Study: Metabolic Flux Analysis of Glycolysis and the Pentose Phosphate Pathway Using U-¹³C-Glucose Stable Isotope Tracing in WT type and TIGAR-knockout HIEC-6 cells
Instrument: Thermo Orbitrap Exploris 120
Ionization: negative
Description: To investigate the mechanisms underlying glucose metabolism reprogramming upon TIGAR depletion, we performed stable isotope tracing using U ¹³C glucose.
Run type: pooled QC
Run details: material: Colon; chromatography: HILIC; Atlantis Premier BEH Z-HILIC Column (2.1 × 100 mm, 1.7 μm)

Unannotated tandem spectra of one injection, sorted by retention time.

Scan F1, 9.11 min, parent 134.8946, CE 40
134.895 (100%)
99.926 (4%)
66.010 (1%)

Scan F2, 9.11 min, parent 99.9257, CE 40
99.926 (100%)
88.945 (3%)
62.156 (3%)

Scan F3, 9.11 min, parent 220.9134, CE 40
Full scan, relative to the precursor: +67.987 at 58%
202.079 (100%)
203.088 (88%)
156.921 (50%)
201.072 (26%)
59.014 (25%)
138.911 (10%)
178.985 (8%)
115.921 (7%)
220.913 (5%)

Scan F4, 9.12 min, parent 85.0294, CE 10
85.030 (100%)
68.995 (10%)

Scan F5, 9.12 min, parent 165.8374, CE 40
165.837 (100%)
79.958 (8%)
124.994 (6%)
80.917 (6%)

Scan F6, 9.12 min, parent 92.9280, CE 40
65.015 (100%)
66.010 (55%)
92.928 (48%)
64.007 (9%)
71.968 (6%)
69.044 (5%)

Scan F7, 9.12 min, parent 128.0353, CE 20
128.035 (100%)
99.994 (10%)
90.116 (5%)

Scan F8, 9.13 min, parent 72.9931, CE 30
68.806 (100%)
66.198 (99%)

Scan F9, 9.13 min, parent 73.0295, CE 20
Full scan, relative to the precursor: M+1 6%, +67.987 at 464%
63.116 (100%)
50.601 (86%)
52.827 (79%)

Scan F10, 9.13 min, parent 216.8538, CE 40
199.851 (100%)
116.929 (74%)
216.854 (65%)
203.087 (44%)
202.079 (42%)
59.014 (12%)
201.071 (11%)
99.926 (5%)

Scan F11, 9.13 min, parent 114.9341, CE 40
114.934 (100%)
97.931 (23%)
84.939 (2%)
99.926 (2%)

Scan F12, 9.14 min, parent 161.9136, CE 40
115.921 (100%)
117.929 (22%)
161.914 (18%)
143.926 (5%)

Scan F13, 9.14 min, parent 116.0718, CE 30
99.926 (100%)
116.072 (25%)

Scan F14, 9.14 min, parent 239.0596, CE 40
223.028 (100%)
202.079 (33%)
203.087 (31%)
116.929 (15%)
194.906 (11%)
201.071 (10%)
91.022 (9%)
74.991 (8%)
115.921 (6%)
59.014 (6%)

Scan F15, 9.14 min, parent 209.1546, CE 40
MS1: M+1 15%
203.087 (100%)
202.079 (93%)
209.155 (51%)
201.071 (38%)
134.895 (11%)
99.926 (9%)

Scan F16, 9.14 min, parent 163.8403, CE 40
163.840 (100%)
117.920 (9%)
59.613 (7%)
62.883 (7%)
99.311 (6%)

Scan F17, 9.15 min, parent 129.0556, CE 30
129.056 (100%)
55.682 (34%)
116.552 (32%)
112.209 (28%)
52.955 (26%)

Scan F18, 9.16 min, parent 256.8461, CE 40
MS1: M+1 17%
116.929 (100%)
203.087 (92%)
202.079 (90%)
201.071 (26%)
99.926 (5%)

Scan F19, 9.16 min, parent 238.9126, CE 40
223.028 (100%)
203.087 (32%)
202.079 (31%)
116.929 (17%)
194.906 (12%)
91.022 (10%)
201.072 (9%)
74.991 (8%)
115.921 (7%)
59.014 (5%)
149.010 (5%)
142.925 (4%)

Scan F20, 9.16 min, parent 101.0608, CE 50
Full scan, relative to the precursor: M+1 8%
101.061 (100%)
64.073 (3%)

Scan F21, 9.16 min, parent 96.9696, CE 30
78.959 (100%)
96.970 (45%)
78.965 (16%)
64.030 (9%)

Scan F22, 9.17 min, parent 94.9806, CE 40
76.970 (100%)
94.981 (90%)

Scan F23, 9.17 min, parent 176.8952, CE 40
176.895 (100%)
94.981 (100%)
116.929 (97%)
76.970 (64%)
68.084 (21%)
60.960 (21%)

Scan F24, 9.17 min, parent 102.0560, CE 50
68.317 (100%)
75.887 (88%)

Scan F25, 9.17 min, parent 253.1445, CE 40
202.079 (100%)
203.087 (83%)
209.155 (29%)
201.070 (27%)
233.224 (4%)

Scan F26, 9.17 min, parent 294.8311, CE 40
202.079 (100%)
203.087 (94%)
276.821 (44%)
201.071 (35%)
116.928 (13%)
259.818 (12%)
294.831 (10%)
194.906 (7%)
202.103 (6%)
176.897 (4%)

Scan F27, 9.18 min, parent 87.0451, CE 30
87.045 (100%)
83.344 (17%)
75.719 (15%)
51.624 (15%)
75.303 (15%)

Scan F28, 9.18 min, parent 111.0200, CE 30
111.020 (100%)
68.026 (35%)
72.987 (24%)
52.004 (22%)
102.995 (22%)

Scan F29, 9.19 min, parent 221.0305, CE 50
202.079 (100%)
203.087 (96%)
156.921 (48%)
201.071 (38%)
59.014 (28%)
115.921 (17%)
178.985 (8%)
138.912 (8%)

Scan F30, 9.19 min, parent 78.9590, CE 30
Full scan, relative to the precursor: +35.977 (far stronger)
78.959 (100%)
65.997 (18%)
55.103 (16%)
62.600 (16%)

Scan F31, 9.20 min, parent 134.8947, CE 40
134.895 (100%)
99.926 (5%)
66.010 (2%)
108.032 (1%)
93.021 (1%)

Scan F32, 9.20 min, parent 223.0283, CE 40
203.087 (100%)
202.079 (92%)
201.072 (35%)
74.991 (26%)
150.010 (12%)
207.997 (10%)
149.009 (9%)
61.988 (9%)
75.990 (7%)
205.885 (6%)
93.001 (6%)

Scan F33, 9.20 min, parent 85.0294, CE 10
85.004 (100%)
84.991 (48%)
85.030 (35%)
84.951 (21%)

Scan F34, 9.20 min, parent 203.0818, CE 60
201.072 (100%)
117.929 (26%)
59.014 (14%)
188.226 (11%)
99.979 (11%)

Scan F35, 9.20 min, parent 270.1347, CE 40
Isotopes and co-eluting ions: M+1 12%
202.079 (100%)
203.087 (98%)
201.071 (39%)
270.135 (10%)
139.077 (7%)
138.069 (5%)
201.031 (4%)
183.066 (4%)

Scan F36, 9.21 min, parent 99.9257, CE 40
99.926 (100%)
55.164 (3%)
78.484 (3%)
77.207 (2%)
67.676 (2%)
65.547 (2%)

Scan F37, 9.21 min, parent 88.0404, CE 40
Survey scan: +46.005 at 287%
88.040 (100%)
51.227 (16%)

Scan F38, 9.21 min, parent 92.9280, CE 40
65.015 (100%)
66.010 (40%)
92.928 (34%)
64.007 (7%)
60.933 (5%)

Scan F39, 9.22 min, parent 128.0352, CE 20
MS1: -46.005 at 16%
128.035 (100%)
62.637 (5%)
64.423 (4%)

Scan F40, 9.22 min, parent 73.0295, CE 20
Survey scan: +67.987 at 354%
63.230 (100%)
69.176 (95%)

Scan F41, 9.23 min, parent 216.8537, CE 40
199.851 (100%)
116.929 (79%)
216.854 (69%)
202.079 (42%)
203.087 (40%)
59.014 (12%)
201.072 (10%)
99.926 (4%)

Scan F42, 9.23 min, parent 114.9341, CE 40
114.934 (100%)
97.931 (23%)
99.926 (3%)
84.939 (2%)

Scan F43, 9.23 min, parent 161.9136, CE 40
115.921 (100%)
117.928 (27%)
161.914 (22%)
143.926 (6%)

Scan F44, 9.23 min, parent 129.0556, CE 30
129.056 (100%)
92.645 (29%)
60.584 (29%)
85.030 (27%)
70.724 (27%)

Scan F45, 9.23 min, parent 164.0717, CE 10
164.071 (100%)
73.046 (37%)

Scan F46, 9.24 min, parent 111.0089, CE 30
111.020 (100%)
111.031 (76%)
111.000 (36%)
110.895 (34%)

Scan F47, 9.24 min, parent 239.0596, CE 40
223.029 (100%)
203.087 (32%)
202.079 (31%)
116.929 (16%)
194.906 (11%)
91.022 (10%)
201.071 (10%)
74.991 (8%)
115.921 (5%)
59.014 (5%)
149.010 (4%)

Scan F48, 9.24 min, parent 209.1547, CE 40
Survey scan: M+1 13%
202.079 (100%)
203.087 (86%)
209.155 (45%)
201.071 (30%)
134.894 (8%)
99.926 (6%)

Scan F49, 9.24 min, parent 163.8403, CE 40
163.840 (100%)
117.919 (7%)
139.495 (7%)
78.023 (6%)
112.631 (6%)
82.638 (6%)
128.292 (5%)

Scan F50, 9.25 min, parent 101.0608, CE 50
101.061 (100%)
79.097 (3%)

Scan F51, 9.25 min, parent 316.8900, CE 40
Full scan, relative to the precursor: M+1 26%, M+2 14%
116.929 (100%)
203.087 (89%)
202.079 (87%)
201.072 (26%)
194.906 (24%)
229.160 (17%)
298.881 (9%)
176.894 (7%)
102.871 (4%)

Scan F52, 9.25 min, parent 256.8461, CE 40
116.929 (100%)
202.079 (71%)
203.087 (65%)
201.071 (20%)
202.056 (6%)

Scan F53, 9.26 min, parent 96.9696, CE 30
78.959 (100%)
96.970 (80%)
78.966 (20%)

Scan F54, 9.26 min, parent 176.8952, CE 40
94.981 (100%)
116.929 (93%)
176.896 (54%)
76.970 (31%)
174.810 (19%)

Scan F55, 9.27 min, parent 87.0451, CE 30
87.045 (100%)
51.217 (12%)

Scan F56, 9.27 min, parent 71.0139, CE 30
71.014 (100%)

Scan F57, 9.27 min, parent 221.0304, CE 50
202.079 (100%)
203.087 (81%)
156.921 (35%)
59.014 (26%)
201.071 (25%)
115.921 (11%)
178.984 (9%)
138.911 (8%)
202.978 (5%)

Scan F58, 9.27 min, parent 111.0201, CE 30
111.020 (100%)
68.026 (20%)
50.067 (18%)

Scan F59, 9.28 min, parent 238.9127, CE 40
223.028 (100%)
203.087 (28%)
202.079 (26%)
116.929 (16%)
194.906 (15%)
201.071 (10%)
74.991 (9%)
91.022 (8%)
59.014 (6%)
115.921 (6%)

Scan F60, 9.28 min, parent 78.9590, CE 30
78.959 (100%)
75.550 (15%)
63.998 (13%)
53.466 (12%)

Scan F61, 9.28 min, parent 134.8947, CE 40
134.895 (100%)
99.926 (4%)
66.010 (2%)
108.032 (1%)
93.021 (1%)

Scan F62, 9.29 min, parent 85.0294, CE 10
85.004 (100%)
84.991 (46%)
85.030 (32%)
84.951 (15%)

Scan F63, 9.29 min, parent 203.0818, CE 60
201.071 (100%)
117.929 (29%)
59.014 (16%)
